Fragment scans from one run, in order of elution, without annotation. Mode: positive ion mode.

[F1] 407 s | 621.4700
**over 50%** 519.3633, 540.0045
**15 to 50%** 393.9642, 407.2705, 455.9829, 475.9892, 477.9853, 520.3668, 558.0151, 621.4706
**up to 15%** 138.0038, 211.0399, 331.9453, 351.9522, 413.9708, 415.9668, 541.0067, 603.4600

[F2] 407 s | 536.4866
**over 50%** 89.0287, 133.0607, 239.1333
**15 to 50%** 177.0920, 195.1029, 427.2357, 533.3821, 534.3820
**up to 15%** 81.0386, 85.0695, 134.0630, 151.0726, 240.1373, 379.2980, 473.3563, 474.3572, 483.2991, 536.4891

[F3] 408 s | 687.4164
**over 50%** 687.4155
**up to 15%** 132.0767, 400.2921, 403.3101, 481.2444, 599.5731, 669.4052, 684.5128, 684.6680, 685.4014, 685.5504, 685.6691

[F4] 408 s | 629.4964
**over 50%** 629.4966
**up to 15%** 283.2508, 313.2258, 357.2538, 358.2582, 383.2720, 387.1649, 401.2808, 402.2864, 445.3088, 526.3877, 554.4183, 577.3058, 626.4772, 626.6213, 627.4523, 627.4821, 627.5287

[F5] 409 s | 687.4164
**over 50%** 687.4167
**up to 15%** 132.0766, 400.2950, 403.3123, 481.2436, 599.5760, 645.3978, 684.3895, 684.5091, 684.6672, 685.4039, 685.5526, 685.6699

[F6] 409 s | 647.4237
**over 50%** 647.4238
**15 to 50%** 535.2955, 591.3591
**up to 15%** 360.2417, 367.1022, 379.2949, 423.1670, 424.1689, 479.2311, 480.2355, 536.2995, 537.3000, 587.4246, 592.3627, 593.3668, 644.4694, 645.4039, 645.5148

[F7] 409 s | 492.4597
**over 50%** 133.0611, 195.1039
**15 to 50%** 89.0289, 151.0730, 209.0968
**up to 15%** 85.0697, 107.0424, 109.0729, 134.0641, 177.0924, 196.1068, 322.1896, 335.2705, 398.2775, 420.3182, 426.2729, 434.2515, 490.4177

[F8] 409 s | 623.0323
**over 50%** 519.3632, 540.0036, 623.0319
**15 to 50%** 393.9637, 455.9843, 475.9914, 477.9861, 520.3661, 558.0149
**up to 15%** 289.9310, 331.9443, 351.9510, 413.9701, 415.9658, 457.9814, 521.3687, 541.0066, 621.4713

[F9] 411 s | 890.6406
**over 50%** 890.6398
**up to 15%** 317.2096, 360.2436, 361.2456, 440.2855, 451.3495, 452.3502, 473.3309, 474.3342, 632.3889, 633.3920, 634.3919, 777.5526, 778.5555, 854.6649, 855.6678, 887.6599, 888.6345

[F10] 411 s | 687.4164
**over 50%** 687.4160
**up to 15%** 132.0772, 168.0356, 400.2889, 481.2420, 599.5765, 600.5720, 618.5509, 669.4090, 684.3895, 684.5148, 684.6671, 685.4303, 685.5549, 685.6682

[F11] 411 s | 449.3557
**over 50%** 182.1346, 449.3551
**15 to 50%** 149.0003, 200.1468, 267.2289, 295.2256, 313.2296
**up to 15%** 81.0376, 86.0648, 89.0282, 132.0771, 151.0722, 183.1373, 320.2480, 338.2569, 366.3321, 384.2606, 433.3366

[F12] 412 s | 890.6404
**over 50%** 890.6402
**up to 15%** 317.2106, 360.2433, 361.2459, 404.3070, 440.2858, 451.3486, 452.3517, 473.3309, 474.3348, 632.3869, 633.3917, 777.5561, 778.5573, 854.6620, 855.6647, 856.6709, 888.6288

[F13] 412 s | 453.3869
**over 50%** 453.3865
**up to 15%** 86.0652, 132.0770, 182.1348, 183.1374, 200.1460, 201.1499, 267.2299, 268.2321, 295.2250, 313.2285, 314.2353, 320.2476, 338.2581, 384.2600, 433.3364, 450.3582, 451.3545

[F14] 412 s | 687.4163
**over 50%** 687.4153
**15 to 50%** 684.3882, 684.6664
**up to 15%** 132.0760, 364.3143, 400.2900, 401.2941, 406.3182, 599.5751, 600.5271, 600.5740, 618.5417, 657.3300, 684.5084, 685.3987, 685.4368, 685.5347, 685.6711

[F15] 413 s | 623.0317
**over 50%** 540.0040, 623.0312
**15 to 50%** 393.9651, 455.9813, 475.9904, 477.9856, 558.0154
**up to 15%** 269.9244, 289.9312, 291.9267, 331.9440, 351.9514, 353.9479, 395.9607, 413.9696, 415.9657, 457.9791, 541.0060

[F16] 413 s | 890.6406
**over 50%** 890.6396
**up to 15%** 317.2092, 360.2430, 361.2449, 404.3067, 440.2863, 451.3467, 452.3506, 473.3316, 474.3342, 491.3429, 633.3929, 741.5777, 777.5550, 778.5566, 854.6622, 855.6671, 856.6669

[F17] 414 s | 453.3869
**over 50%** 453.3866
**up to 15%** 86.0647, 132.0764, 182.1340, 183.1372, 187.0166, 200.1465, 201.1514, 267.2302, 268.2331, 295.2266, 313.2298, 320.2469, 338.2605, 384.2574, 433.3359, 450.3585, 451.3488

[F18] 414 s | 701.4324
**over 50%** 701.4326
**up to 15%** 360.2415, 698.6816, 699.4165, 699.5557, 699.6869

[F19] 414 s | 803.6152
**over 50%** 803.6151
**up to 15%** 222.1302, 249.1934, 317.2102, 320.1721, 335.2195, 360.2430, 361.2468, 451.3479, 473.3315, 474.3379, 475.3176, 490.3342, 491.3426, 690.5288, 691.5353, 800.6199, 801.5997

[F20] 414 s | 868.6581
**over 50%** 451.3482
**15 to 50%** 295.2273, 452.3516
**up to 15%** 86.0653, 182.1339, 200.1467, 267.2300, 296.2291, 313.2383, 314.2413, 320.2487, 338.2601, 423.3510, 433.3371, 434.3400, 453.3548

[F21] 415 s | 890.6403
**over 50%** 890.6401
**up to 15%** 317.2104, 360.2432, 361.2469, 404.3071, 440.2862, 451.3480, 452.3506, 473.3315, 474.3347, 491.3413, 741.5783, 777.5553, 779.5568, 854.6627, 855.6672, 856.6719

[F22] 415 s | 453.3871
**over 50%** 453.3864
**up to 15%** 86.0653, 132.0766, 182.1341, 183.1372, 187.0170, 200.1463, 201.1500, 267.2302, 268.2344, 295.2259, 296.2305, 313.2352, 320.2478, 338.2604, 384.2570, 433.3361, 451.3499

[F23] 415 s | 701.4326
**over 50%** 701.4319
**up to 15%** 473.3320, 698.6800, 699.6857

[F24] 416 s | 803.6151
**over 50%** 803.6150
**up to 15%** 222.1296, 317.2094, 320.1737, 360.2423, 361.2468, 451.3477, 452.3504, 473.3321, 474.3341, 475.3292, 489.3274, 490.3356, 491.3418, 690.5306, 691.5348, 731.5582, 801.6068

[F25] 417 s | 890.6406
**over 50%** 890.6409
**up to 15%** 317.2102, 360.2435, 361.2466, 400.2905, 404.3091, 440.2876, 451.3484, 452.3512, 473.3318, 474.3355, 491.3460, 741.5770, 777.5550, 854.6634, 855.6682, 856.6707

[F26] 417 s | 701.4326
**over 50%** 701.4321
**up to 15%** 698.6818, 699.6863

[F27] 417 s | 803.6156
**over 50%** 803.6152
**up to 15%** 124.0605, 222.1304, 317.2090, 320.1726, 321.1751, 360.2431, 361.2446, 451.3492, 452.3518, 473.3315, 474.3361, 475.3122, 491.3409, 661.4395, 679.4553, 690.5284, 801.6127

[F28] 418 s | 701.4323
**over 50%** 701.4324
**up to 15%** 698.6808

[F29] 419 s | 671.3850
**over 50%** 671.3845
**up to 15%** 283.2503, 311.2828, 668.6250

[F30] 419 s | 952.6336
**over 50%** 952.6338
**up to 15%** 341.2711, 345.2426, 388.2745, 389.2750, 451.3475, 452.3496, 479.3807, 480.3841, 481.3901, 501.3642, 502.3677, 803.5663, 916.6584, 917.6597, 918.6562, 919.6575, 948.6881

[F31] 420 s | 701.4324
**over 50%** 701.4323
**up to 15%** 698.6816, 699.4216, 699.6875

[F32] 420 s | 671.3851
**over 50%** 671.3848
**up to 15%** 283.2515, 311.2849

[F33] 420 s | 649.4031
**over 50%** 387.1650, 537.2749, 593.3384
**15 to 50%** 331.1000, 363.1645, 481.2103, 495.2625, 538.2778, 594.3416, 649.4014
**up to 15%** 175.0916, 307.0990, 388.1688, 419.2300, 425.1455, 439.1992, 443.2304, 482.2137

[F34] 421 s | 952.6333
**over 50%** 952.6339
**up to 15%** 323.2589, 345.2425, 388.2757, 389.2805, 438.2672, 451.3512, 479.3806, 480.3823, 501.3654, 502.3672, 671.3871, 916.6557, 917.6586, 918.6564, 919.6612, 948.6889, 949.6987

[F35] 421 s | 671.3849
**over 50%** 671.3848

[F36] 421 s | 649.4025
**over 50%** 387.1656, 537.2747, 593.3383
**15 to 50%** 331.0998, 363.1643, 388.1688, 481.2104, 495.2636, 538.2781, 594.3413, 649.4013
**up to 15%** 175.0918, 307.0984, 419.2293, 425.1463, 439.1985, 443.2292, 482.2145

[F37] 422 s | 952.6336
**over 50%** 952.6334
**15 to 50%** 916.6566
**up to 15%** 341.2718, 388.2763, 438.2660, 451.3477, 452.3474, 479.3806, 480.3860, 501.3631, 502.3661, 634.4067, 671.3948, 917.6577, 918.6569, 919.6570, 948.6911, 949.6880

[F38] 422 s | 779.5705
**over 50%** 779.5704
**15 to 50%** 360.2430, 473.3314, 743.5939
**up to 15%** 101.0419, 132.0764, 295.2257, 313.2383, 317.2108, 361.2458, 451.3482, 452.3493, 474.3353, 475.3395, 491.3411, 630.5076, 744.5978, 745.6014

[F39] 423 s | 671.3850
**over 50%** 671.3846

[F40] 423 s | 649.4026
**over 50%** 387.1652, 537.2747, 593.3386
**15 to 50%** 331.1002, 363.1641, 425.1466, 481.2104, 538.2783, 594.3421, 649.4020
**up to 15%** 175.0910, 307.0991, 369.0811, 388.1696, 419.2290, 439.1977, 482.2142, 495.2626

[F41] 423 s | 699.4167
**over 50%** 699.4165
**up to 15%** 311.2839, 697.5487

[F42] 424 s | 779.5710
**over 50%** 473.3314, 779.5699
**15 to 50%** 360.2426, 474.3349, 743.5934
**up to 15%** 101.0417, 132.0764, 222.1315, 313.2375, 317.2082, 361.2456, 451.3479, 452.3498, 475.3380, 491.3404, 630.5067, 744.5963, 745.6031

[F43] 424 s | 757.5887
**over 50%** 451.3484
**15 to 50%** 182.1342, 267.2296, 295.2267, 313.2377, 320.2481, 452.3515
**up to 15%** 86.0652, 132.0769, 170.1331, 200.1463, 296.2303, 314.2414, 338.2600, 433.3369, 434.3409, 453.3539, 570.4260

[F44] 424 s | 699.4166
**over 50%** 699.4169
**up to 15%** 311.2848, 697.5499

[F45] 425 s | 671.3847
**over 50%** 671.3847
**up to 15%** 283.2487, 311.2839, 355.0612

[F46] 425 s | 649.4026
**over 50%** 537.2747, 593.3381
**15 to 50%** 363.1640, 387.1649, 425.1463, 481.2104, 538.2781, 594.3421, 649.4019
**up to 15%** 307.0989, 331.1006, 369.0810, 388.1687, 439.1989, 482.2136, 495.2634, 539.2794, 647.4247

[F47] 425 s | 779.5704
**over 50%** 473.3316, 779.5706
**15 to 50%** 360.2435, 474.3346, 743.5936
**up to 15%** 101.0419, 222.1306, 317.2108, 335.2217, 361.2480, 451.3497, 475.3367, 491.3422, 630.5069, 666.4881, 744.5967, 745.5974, 776.6257

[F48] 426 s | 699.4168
**over 50%** 699.4166

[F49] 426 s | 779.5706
**over 50%** 473.3313, 779.5705
**15 to 50%** 360.2434, 474.3351, 743.5925, 744.5967
**up to 15%** 101.0418, 222.1292, 317.2096, 335.2230, 361.2468, 451.3493, 475.3366, 491.3431, 630.5056, 666.4861, 745.5986, 776.6224

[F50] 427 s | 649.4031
**over 50%** 481.2113, 537.2745, 647.4239
**15 to 50%** 369.0810, 425.1466, 426.1495, 482.2136, 538.2781, 547.3945, 575.4648, 593.3369, 594.3433
**up to 15%** 387.1638, 407.2714, 479.2282, 519.3635, 535.2981, 576.4664

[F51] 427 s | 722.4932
**over 50%** 621.3704, 677.4342
**15 to 50%** 415.1979, 491.2318, 547.2960, 565.3068, 566.3105, 603.3586, 622.3745, 678.4382
**up to 15%** 471.2625, 509.2405, 548.2983, 604.3632, 623.3773, 659.4230, 660.4259, 679.4384

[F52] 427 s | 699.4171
**over 50%** 699.4173

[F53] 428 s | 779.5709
**over 50%** 473.3318, 779.5701
**15 to 50%** 101.0417, 360.2437, 474.3344, 743.5934, 744.5979
**up to 15%** 102.0985, 222.1310, 317.2101, 335.2201, 361.2451, 451.3491, 475.3378, 491.3423, 630.5071, 745.5984, 776.6238

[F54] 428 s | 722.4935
**over 50%** 621.3705, 677.4343
**15 to 50%** 415.1982, 491.2325, 547.2960, 565.3072, 566.3100, 603.3607, 622.3738, 678.4384
**up to 15%** 471.2619, 509.2421, 548.2991, 604.3652, 623.3788, 659.4236, 660.4263, 679.4424

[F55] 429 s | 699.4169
**over 50%** 699.4169
**up to 15%** 699.7688

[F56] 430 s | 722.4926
**over 50%** 621.3698, 677.4340
**15 to 50%** 415.1981, 491.2325, 547.2955, 565.3064, 566.3103, 603.3589, 622.3751, 678.4373
**up to 15%** 471.2618, 509.2444, 548.2997, 604.3618, 623.3762, 659.4234, 660.4265, 679.4407

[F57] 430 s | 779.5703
**over 50%** 473.3309, 779.5701
**15 to 50%** 101.0417, 360.2421, 743.5933, 744.5986
**up to 15%** 102.0990, 222.1308, 317.2088, 335.2211, 361.2462, 451.3479, 474.3353, 475.3398, 491.3440, 630.5038, 745.6005, 776.6200

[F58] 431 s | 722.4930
**over 50%** 621.3698, 677.4338, 678.4373
**15 to 50%** 415.1982, 491.2309, 547.2956, 565.3071, 566.3101, 603.3597, 622.3732, 659.4240
**up to 15%** 359.1336, 471.2619, 509.2428, 548.2971, 604.3651, 623.3756, 679.4406

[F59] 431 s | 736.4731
**over 50%** 565.3069, 621.3702, 677.4338, 699.4163
**15 to 50%** 415.1976, 509.2424, 547.2965, 566.3111, 603.3604, 622.3738, 678.4375, 700.4190
**up to 15%** 453.1773, 471.2628, 491.2325, 604.3610, 659.4232, 679.4401

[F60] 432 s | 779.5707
**over 50%** 473.3313, 779.5693
**15 to 50%** 101.0419, 360.2434, 474.3341, 743.5919
**up to 15%** 102.0447, 102.0985, 317.2080, 335.2207, 361.2473, 451.3487, 475.3391, 491.3411, 630.5084, 744.5959, 745.6016, 776.6218

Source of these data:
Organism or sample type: Moorena bouillonii
Mass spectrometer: impact HD
Setting: Paracel Islands
Latitude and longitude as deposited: 16.85 N, 112.35 E
Material: cyanobacterial biomass
Shrimp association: shrimp
Extract: dichloromethane-methanol (2:1)
Dataset: Moorena bouillonii extracts
Keywords: Cyanobacterium, Moorena bouillonii
Repository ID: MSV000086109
